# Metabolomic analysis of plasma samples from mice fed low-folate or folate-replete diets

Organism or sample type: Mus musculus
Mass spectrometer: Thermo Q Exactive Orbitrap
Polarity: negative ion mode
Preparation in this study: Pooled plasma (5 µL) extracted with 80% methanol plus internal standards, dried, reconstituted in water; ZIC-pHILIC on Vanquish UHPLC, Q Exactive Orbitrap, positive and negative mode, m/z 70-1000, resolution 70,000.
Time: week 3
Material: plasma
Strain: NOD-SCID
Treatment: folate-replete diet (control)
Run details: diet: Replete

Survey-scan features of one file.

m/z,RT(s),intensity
204.081,385,1.7e5
241.039,385,1.6e5
159.093,385,1.4e5
374.116,385,1.1e5
265.094,385,8.2e4
253.020,385,6.7e4
153.054,385,6.5e4
176.057,385,5.7e4
156.067,385,5.6e4
184.062,385,5.3e4
370.082,385,4.5e4
127.997,385,3.8e4
419.012,385,3.5e4
95.025,385,3.3e4
227.932,385,3.2e4
655.229,387,2.3e5
140.987,387,1.8e5
226.068,387,1.4e5
162.078,387,1.2e5
156.054,387,9.4e4
128.031,387,9.2e4
403.045,387,8.9e4
186.056,387,6.8e4
881.304,387,6.2e4
385.034,387,6.2e4
866.320,387,5.6e4
129.033,387,5.6e4
135.971,387,4.4e4
236.950,387,4.0e4
408.975,387,3.7e4
386.183,387,3.7e4
445.129,388,2.2e5
640.245,388,2.2e5
455.026,388,1.8e5
379.979,388,1.8e5
437.015,388,1.6e5
451.137,388,1.4e5
361.968,388,7.8e4
216.968,388,7.5e4
128.030,388,7.2e4
302.052,388,6.9e4
484.993,388,6.9e4
136.992,388,6.8e4
320.063,388,6.7e4
323.010,388,5.2e4
308.015,388,5.1e4
269.103,388,4.3e4
121.041,388,4.2e4
463.012,388,3.4e4
625.261,388,3.3e4
155.083,388,3.3e4
203.091,389,1.5e5
142.999,389,8.6e4
396.866,389,6.2e4
128.039,389,6.0e4
671.202,389,5.8e4
324.073,389,5.1e4
562.972,389,4.4e4
189.077,389,3.8e4
239.093,389,3.4e4
190.055,390,6.4e4
440.873,390,4.5e4
259.040,390,3.9e4
223.134,390,3.7e4
888.569,390,3.4e4
196.062,390,3.2e4
243.018,391,3.2e5
310.097,391,3.1e5
125.900,391,1.7e5
392.127,391,1.3e5
316.111,391,1.3e5
253.050,391,1.1e5
596.123,391,5.1e4
296.115,391,3.7e4
265.057,392,2.2e5
380.130,392,6.5e4
234.922,392,5.5e4
272.884,392,4.2e4
348.088,394,1.4e5
201.114,394,5.1e4
473.119,394,4.0e4
467.111,394,3.9e4
328.024,395,1.6e5
311.101,395,4.3e4
495.120,396,1.6e5
182.013,396,1.0e5
331.029,396,7.5e4
233.925,396,6.9e4
372.972,396,3.8e4
105.936,397,3.2e5
281.031,397,6.2e4
229.156,397,5.5e4
467.142,397,5.0e4
159.030,397,4.9e4
294.766,398,1.7e5
292.892,398,1.3e5
292.768,398,1.0e5
170.083,398,4.2e4
205.090,398,4.0e4
121.051,398,3.6e4
298.914,400,7.5e4
155.947,400,7.5e4
310.903,400,7.1e4
194.057,400,6.4e4
411.091,400,6.3e4
414.109,400,5.3e4
343.064,400,4.2e4
185.057,400,3.9e4
439.015,400,3.5e4
144.031,401,2.4e5
320.896,401,4.0e4
169.062,401,3.2e4
317.996,402,4.3e4
424.173,402,3.8e4
134.973,402,3.5e4
82.030,402,3.4e4
150.068,402,3.2e4
126.020,403,1.5e5
142.051,403,5.5e4
465.305,403,3.3e4
249.008,404,3.3e5
185.869,404,5.6e4
127.051,404,5.2e4
340.105,404,5.1e4
264.060,404,3.3e4
242.079,405,2.5e5
124.986,405,8.9e4
180.053,405,8.8e4
312.113,405,4.4e4
367.152,407,1.2e5
124.986,407,1.2e5
141.067,407,6.7e4
454.912,407,4.7e4
134.028,407,4.6e4
376.935,408,2.1e5
267.035,408,2.0e5
298.957,408,1.4e5
336.080,408,6.3e4
124.955,408,5.8e4
127.040,408,5.7e4
125.030,408,4.6e4
187.025,408,4.6e4
213.077,408,4.1e4
269.103,408,3.8e4
389.134,408,3.5e4
413.094,408,3.4e4
345.013,409,3.6e5
303.120,409,2.0e5
124.995,409,1.5e5
145.051,409,1.1e5
431.104,409,7.5e4
318.997,409,7.3e4
201.018,409,6.5e4
249.025,409,4.4e4
135.045,409,4.1e4
299.990,409,4.0e4
225.025,409,3.2e4
335.116,410,3.1e5
113.025,410,3.0e5
367.038,410,2.7e5
125.991,410,2.1e5
301.006,410,1.6e5
143.035,410,1.2e5
344.017,410,1.0e5
308.078,410,1.0e5
247.063,410,9.7e4
289.017,410,8.8e4
334.120,410,7.9e4
290.093,410,7.9e4
223.083,410,7.4e4
203.042,410,5.4e4
219.019,410,5.0e4
266.039,410,4.8e4
325.185,410,4.3e4
227.023,410,4.2e4
411.116,410,4.2e4
445.015,410,4.0e4
297.244,410,3.9e4
101.025,411,3.6e5
291.090,411,2.3e5
225.036,411,2.2e5
199.038,411,1.8e5
131.035,411,1.4e5
122.976,411,1.1e5
296.764,411,1.0e5
374.150,411,9.4e4
297.047,411,8.8e4
201.035,411,8.5e4
265.148,411,8.4e4
241.010,411,7.2e4
285.046,411,7.0e4
229.033,411,6.9e4
116.035,411,6.4e4
130.051,411,6.2e4
83.014,411,5.9e4
207.069,411,5.3e4
311.042,411,5.3e4
135.945,411,5.3e4
222.890,411,5.1e4
499.184,411,5.0e4
353.127,411,4.2e4
106.981,411,4.1e4
146.974,411,4.0e4
144.958,411,3.9e4
422.990,411,3.7e4
224.888,411,3.6e4
348.124,411,3.5e4
435.076,411,3.2e4
93.046,412,3.5e5
278.125,412,2.5e5
223.009,412,2.1e5
173.057,412,1.7e5
79.957,412,1.7e5
300.987,412,1.4e5
365.136,412,1.2e5
202.969,412,1.2e5
203.054,412,8.5e4
387.078,412,8.4e4
349.112,412,6.7e4
366.995,412,6.2e4
146.025,412,5.3e4
222.013,412,4.8e4
97.030,412,4.6e4
404.980,412,4.6e4
224.032,412,4.5e4
291.008,412,4.2e4
352.106,412,4.1e4
228.088,412,3.3e4
167.035,414,1.4e5
71.014,414,6.6e4
203.068,414,6.5e4
225.969,414,5.0e4
317.019,414,4.9e4
159.018,414,4.7e4
159.078,414,3.8e4
444.973,414,3.6e4
369.061,415,2.1e5
107.934,415,1.9e5
234.935,415,1.3e5
199.098,415,6.5e4
264.088,415,5.4e4
632.176,415,4.2e4
112.041,415,3.6e4
160.992,415,3.4e4
303.766,415,3.3e4
432.107,415,3.2e4
158.083,416,8.5e4
183.041,416,5.7e4
172.993,416,4.4e4
179.002,416,4.2e4
374.087,416,4.1e4
284.139,416,4.1e4
549.054,416,4.0e4
443.028,416,3.4e4
312.732,416,3.2e4
172.008,417,2.2e5
216.099,417,2.1e5
236.932,417,7.5e4
173.093,417,6.8e4
244.060,417,5.3e4
221.119,417,4.2e4
257.115,417,3.6e4
146.083,418,3.9e5
265.045,418,3.3e5
269.059,418,4.2e4
311.169,418,3.4e4
305.037,420,7.4e4
487.133,420,4.7e4
155.047,421,1.7e5
103.999,421,7.5e4
454.151,421,4.9e4
320.048,421,4.6e4
221.067,422,2.1e5
207.830,422,1.8e5
161.010,422,1.1e5
194.940,422,8.6e4
166.062,422,3.8e4
425.014,422,3.4e4
230.104,423,1.4e5
102.056,423,8.6e4
174.955,424,1.8e5
155.947,424,1.4e5
156.944,424,9.5e4
234.922,424,6.3e4
173.958,426,3.0e5
280.904,426,8.2e4
233.925,426,7.8e4
380.863,426,3.4e4
143.047,427,7.6e4
215.068,427,5.1e4
113.036,427,4.9e4
117.075,428,3.6e5
128.072,428,1.9e5
116.067,428,4.0e4
293.115,429,3.0e5
233.078,429,8.8e4
174.963,429,3.9e4
75.009,430,2.1e5
197.082,430,6.2e4
189.077,430,5.2e4
194.069,430,5.1e4
281.112,430,4.8e4
213.008,430,3.6e4
206.047,431,1.7e5
298.914,431,1.2e5
157.026,431,5.2e4
355.099,431,5.0e4
254.104,431,4.8e4
166.062,431,3.6e4
325.185,431,3.5e4
137.987,431,3.5e4
116.105,431,3.4e4
168.078,433,8.1e4
327.160,433,6.8e4
180.034,433,4.1e4
296.051,433,3.8e4
272.019,433,3.8e4
136.863,434,1.8e5
217.072,434,4.1e4
262.029,434,4.0e4
272.884,434,3.4e4
117.069,434,3.3e4
250.072,435,3.4e5
171.067,435,2.3e5
290.037,435,2.2e5
255.133,435,2.0e5
121.082,435,5.8e4
294.994,435,5.3e4
140.978,435,4.8e4
217.109,435,4.2e4
364.982,435,3.7e4
127.077,436,9.7e4
152.987,436,9.2e4
372.972,436,8.8e4
250.923,436,6.0e4
312.012,436,5.2e4
377.143,436,5.2e4
390.982,436,4.6e4
313.932,436,3.9e4
358.881,437,1.0e5
248.925,437,8.8e4
116.068,437,8.5e4
79.957,437,5.0e4
470.010,437,4.7e4
209.828,437,3.3e4
371.975,437,3.3e4
204.914,439,6.0e4
250.037,439,4.0e4
156.955,439,3.8e4
138.860,439,3.3e4
162.961,440,9.0e4
188.940,440,7.0e4
228.932,440,6.1e4
179.021,440,5.4e4
290.030,440,4.3e4
320.896,441,5.9e4
304.067,441,5.5e4
181.037,442,1.1e5
165.077,442,8.3e4
220.937,442,6.1e4
253.117,442,5.8e4
297.918,442,3.6e4
282.085,443,3.3e5
218.068,443,3.2e4
173.057,445,3.6e5
174.978,445,5.9e4
364.085,446,4.2e4
326.962,447,2.0e5
187.098,447,1.7e5
404.939,447,1.7e5
300.040,447,1.6e5
345.024,447,9.8e4
134.973,447,6.4e4
300.073,447,4.2e4
482.916,447,3.7e4
396.167,447,3.2e4
251.102,448,2.2e5
257.116,448,1.1e5
325.145,448,7.7e4
298.094,448,7.4e4
260.013,448,4.9e4
154.049,448,3.8e4
175.073,448,3.3e4
288.022,449,1.8e5
156.067,449,4.8e4
276.109,449,4.1e4
467.142,449,3.7e4
132.067,449,3.5e4
294.036,451,4.8e4
119.067,451,4.2e4
242.104,451,4.2e4
292.892,452,1.6e5
310.130,452,7.8e4
967.134,452,5.2e4
402.135,453,1.1e5
227.093,453,4.7e4
227.794,453,3.9e4
293.891,453,3.5e4
94.984,453,3.4e4
226.109,453,3.3e4
